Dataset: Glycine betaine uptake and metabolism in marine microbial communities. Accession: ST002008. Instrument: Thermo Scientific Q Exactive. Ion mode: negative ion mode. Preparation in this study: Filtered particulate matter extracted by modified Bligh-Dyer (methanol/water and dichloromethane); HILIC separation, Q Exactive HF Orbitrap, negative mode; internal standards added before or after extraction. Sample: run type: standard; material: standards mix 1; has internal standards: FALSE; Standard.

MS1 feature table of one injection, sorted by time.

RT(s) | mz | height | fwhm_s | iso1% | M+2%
463 | 60.9671 | 3.9e5 | 8 | - | -
463 | 61.0359 | 2.6e5 | 14 | - | -
463 | 206.1627 | 7.8e4 | 6 | - | -
464 | 63.9995 | 1.7e5 | 11 | - | -
465 | 228.0242 | 2.1e5 | 53 | - | -
466 | 60.9782 | 2.1e5 | 18 | - | -
466 | 237.9094 | 1.7e5 | 6 | - | -
467 | 235.9114 | 3.5e5 | 8 | - | -
467 | 68.0130 | 1.8e5 | 9 | - | -
468 | 114.9352 | 5.0e5 | 34 | - | -
468 | 96.0080 | 1.2e5 | 14 | - | -
469 | 163.0616 | 2.2e5 | 18 | - | -
469 | 157.0512 | 2.2e5 | 6 | - | -
469 | 114.0185 | 1.4e5 | 15 | - | -
471 | 392.8197 | 3.1e5 | 21 | - | -
471 | 181.8416 | 2.8e5 | 24 | - | -
471 | 213.0733 | 1.6e5 | 36 | - | -
471 | 178.8475 | 1.5e5 | 7 | - | -
471 | 243.7656 | 1.2e5 | 13 | - | -
472 | 266.7346 | 1.6e5 | 9 | - | -
473 | 169.8489 | 7.3e5 | 47 | - | -
473 | 160.8422 | 4.6e5 | 15 | - | -
473 | 264.7368 | 4.1e5 | 14 | - | -
473 | 262.7388 | 3.9e5 | 13 | - | -
473 | 162.8402 | 2.2e5 | 14 | - | -
473 | 115.0390 | 2.1e5 | 53 | - | -
473 | 368.6480 | 1.9e5 | 13 | - | -
473 | 61.0088 | 1.8e5 | 6 | - | -
474 | 221.8956 | 3.4e5 | 5 | - | -
474 | 179.8436 | 2.8e5 | 21 | - | -
474 | 80.9218 | 2.6e5 | 12 | - | -
474 | 158.8442 | 2.3e5 | 16 | - | -
474 | 220.7666 | 1.5e5 | 29 | - | -
474 | 370.6477 | 1.3e5 | 13 | - | -
474 | 223.8935 | 1.2e5 | 8 | - | -
475 | 167.8508 | 4.6e5 | 49 | - | -
475 | 131.0353 | 4.4e5 | 6 | - | -
475 | 184.0854 | 3.7e5 | 13 | - | -
475 | 222.7646 | 3.6e5 | 29 | - | -
475 | 61.0270 | 3.3e5 | 24 | - | -
475 | 122.0845 | 2.2e5 | 19 | - | -
475 | 159.0667 | 2.0e5 | 5 | - | -
475 | 87.0076 | 1.3e5 | 14 | - | -
475 | 95.0240 | 8.9e4 | 11 | - | -
476 | 80.9096 | 2.7e5 | 10 | - | -
476 | 296.6884 | 9.9e4 | 9 | - | -
477 | 134.0351 | 2.4e5 | 6 | - | -
477 | 390.8216 | 2.3e5 | 20 | - | -
477 | 366.6477 | 1.9e5 | 14 | - | -
477 | 63.9995 | 1.8e5 | 9 | - | -
477 | 210.0591 | 1.5e5 | 8 | - | -
477 | 111.0552 | 1.4e5 | 9 | - | -
477 | 96.0080 | 1.4e5 | 16 | - | -
477 | 200.8224 | 1.2e5 | 5 | - | -
477 | 115.0026 | 1.0e5 | 13 | - | -
477 | 233.9321 | 1.0e5 | 9 | - | -
478 | 60.9737 | 2.3e5 | 37 | - | -
478 | 133.0510 | 2.2e5 | 11 | - | -
478 | 186.0780 | 2.0e5 | 11 | - | -
478 | 375.6056 | 1.2e5 | 7 | - | -
479 | 132.0557 | 6.7e5 | 7 | - | -
479 | 178.0715 | 3.1e5 | 15 | - | -
479 | 120.0557 | 3.0e5 | 12 | - | -
479 | 171.0668 | 2.9e5 | 6 | - | -
479 | 116.0706 | 2.6e5 | 14 | - | -
479 | 224.7627 | 2.4e5 | 34 | - | -
479 | 249.9703 | 1.7e5 | 48 | - | -
479 | 215.0739 | 1.9e5 | 31 | - | -
480 | 364.6487 | 1.8e5 | 14 | - | -
481 | 65.0134 | 2.1e5 | 10 | - | -
482 | 228.0210 | 1.7e5 | 12 | - | -
482 | 176.8491 | 1.4e5 | 10 | - | -
482 | 89.0232 | 1.3e5 | 24 | - | -
483 | 91.0290 | 5.0e5 | 5 | - | -
483 | 306.6783 | 3.1e5 | 44 | - | -
483 | 148.0508 | 2.7e5 | 14 | - | -
483 | 138.0188 | 1.4e5 | 16 | - | -
483 | 107.0240 | 1.0e5 | 7 | - | -
484 | 187.0971 | 1.1e5 | 12 | - | -
485 | 299.6854 | 4.1e5 | 33 | - | -
485 | 171.8470 | 2.5e5 | 50 | - | -
485 | 307.6777 | 1.9e5 | 24 | - | -
486 | 302.6828 | 3.6e5 | 44 | - | -
486 | 129.0377 | 3.0e5 | 34 | - | -
486 | 308.6765 | 1.8e5 | 25 | - | -
487 | 301.8890 | 2.1e5 | 9 | - | -
488 | 304.6806 | 4.4e5 | 45 | - | -
488 | 60.9567 | 3.5e5 | 83 | - | -
488 | 228.0178 | 2.1e5 | 46 | - | -
488 | 80.0106 | 1.7e5 | 23 | - | -
488 | 300.6845 | 1.5e5 | 18 | - | -
488 | 139.0156 | 9.1e4 | 5 | - | -
489 | 264.1093 | 1.2e5 | 11 | - | -
491 | 61.0100 | 2.3e5 | 14 | - | -
491 | 131.0898 | 1.3e5 | 12 | - | -
491 | 76.9688 | 1.1e5 | 11 | - | -
492 | 61.0271 | 3.8e5 | 12 | - | -
492 | 157.0511 | 2.3e5 | 26 | - | -
492 | 136.0506 | 1.9e5 | 20 | - | -
492 | 227.9699 | 1.5e5 | 8 | - | -
